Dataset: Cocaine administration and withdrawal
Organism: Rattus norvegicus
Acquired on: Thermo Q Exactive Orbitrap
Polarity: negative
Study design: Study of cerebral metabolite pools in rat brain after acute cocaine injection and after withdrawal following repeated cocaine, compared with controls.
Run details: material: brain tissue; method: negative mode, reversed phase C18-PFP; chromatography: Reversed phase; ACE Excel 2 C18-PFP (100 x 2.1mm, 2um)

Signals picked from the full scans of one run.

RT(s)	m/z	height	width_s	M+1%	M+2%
88	146.1	1.6e4	2	-	-
88	88.0	1.1e4	2	-	-
88	678.1	6.9e3	3	-	-
88	346.2	6.6e3	4	-	-
88	228.2	5.9e3	2	-	-
88	459.3	5.7e3	2	-	-
88	476.1	2.6e4	2	-	-
88	231.1	6.3e3	2	-	-
88	622.1	6.3e3	3	-	-
89	257.1	3.7e4	2	15	-
89	454.1	2.4e4	2	25	-
89	290.1	9.5e3	2	22	-
89	422.2	7.5e3	2	-	-
89	489.8	7.3e3	4	-	-
89	482.1	9.5e3	2	44	-
89	389.0	8.5e3	2	-	-
89	160.0	8.0e3	2	-	-
89	317.2	7.4e3	2	-	-
89	769.2	7.3e3	1	-	-
90	494.8	2.0e4	1	-	-
90	453.3	1.1e4	3	-	-
90	272.2	1.1e4	2	-	-
90	469.6	9.9e3	3	-	-
90	400.2	9.4e3	3	-	-
90	484.1	6.9e3	1	50	-
90	236.1	1.6e4	2	18	-
90	224.1	1.3e4	2	-	-
90	472.1	5.8e3	5	-	-
91	221.1	3.4e4	2	-	-
91	243.1	2.5e4	2	-	-
91	465.3	1.6e4	2	-	-
91	440.2	1.5e4	3	28	-
91	540.9	1.0e4	3	34	-
91	244.2	8.5e3	3	-	-
91	256.2	8.2e3	2	-	-
92	324.2	2.6e4	2	21	-
92	167.0	2.2e4	3	16	-
92	219.1	1.2e4	2	-	-
92	289.2	1.1e4	2	-	-
92	301.1	8.7e3	2	-	-
92	475.1	6.0e3	2	-	-
92	216.1	3.8e4	2	12	-
92	622.0	3.0e4	2	28	-
92	350.1	2.7e4	4	31	-
92	302.2	1.1e4	3	-	-
93	206.1	2.6e4	2	11	-
93	274.1	2.0e4	2	-	-
93	680.0	1.7e4	2	-	-
93	476.3	1.5e4	3	32	-
93	259.2	1.4e4	2	-	-
93	229.2	9.1e3	2	-	-
93	257.1	2.1e4	2	22	-
93	612.1	2.0e4	2	22	-
93	228.1	1.3e4	2	-	-
93	503.1	1.1e4	2	24	-
93	755.9	1.1e4	3	45	-
93	452.1	1.1e4	5	-	-
93	606.0	9.6e3	2	39	-
93	627.1	7.7e3	2	60	-
93	305.2	7.5e3	2	-	-
93	711.2	6.0e3	5	-	-
93	477.1	5.8e3	5	-	-
93	567.2	3.7e4	2	27	7
93	451.1	2.0e4	2	-	-
93	736.0	1.3e4	1	35	-
93	973.0	1.2e4	2	45	-
93	849.8	8.6e3	2	-	-
93	214.0	6.6e3	2	-	-
93	848.4	6.2e3	4	-	-
94	835.0	2.8e4	2	26	-
94	712.1	1.5e4	3	-	-
94	444.2	1.4e4	2	-	-
94	681.1	1.1e4	2	46	-
94	719.3	7.7e3	4	-	-
94	330.0	3.4e4	2	16	-
94	542.9	2.9e4	3	-	-
94	597.9	1.7e4	3	25	-
94	476.1	1.1e4	4	-	-
94	596.1	7.7e3	3	-	-
94	411.2	5.9e3	3	-	-
94	557.2	5.8e3	2	-	-
95	208.1	3.1e4	2	9	14
95	420.2	1.5e4	2	-	-
95	244.0	6.7e3	2	-	-
95	551.1	5.8e3	2	-	-
95	859.1	2.3e4	2	52	-
95	229.1	8.9e3	3	25	-
95	634.0	7.3e3	4	-	-
95	264.1	7.1e3	3	-	-
96	591.2	1.9e4	3	43	16
96	393.2	1.3e4	2	-	-
96	713.0	8.7e3	2	41	-
96	665.0	7.0e3	4	-	-
96	409.3	6.7e3	2	31	-
96	372.2	3.1e4	2	21	-
96	369.1	3.1e4	2	25	-
96	753.1	1.7e4	3	35	-
96	378.2	1.0e4	2	-	-
96	750.0	6.3e3	3	-	-
96	652.1	5.7e3	2	-	-
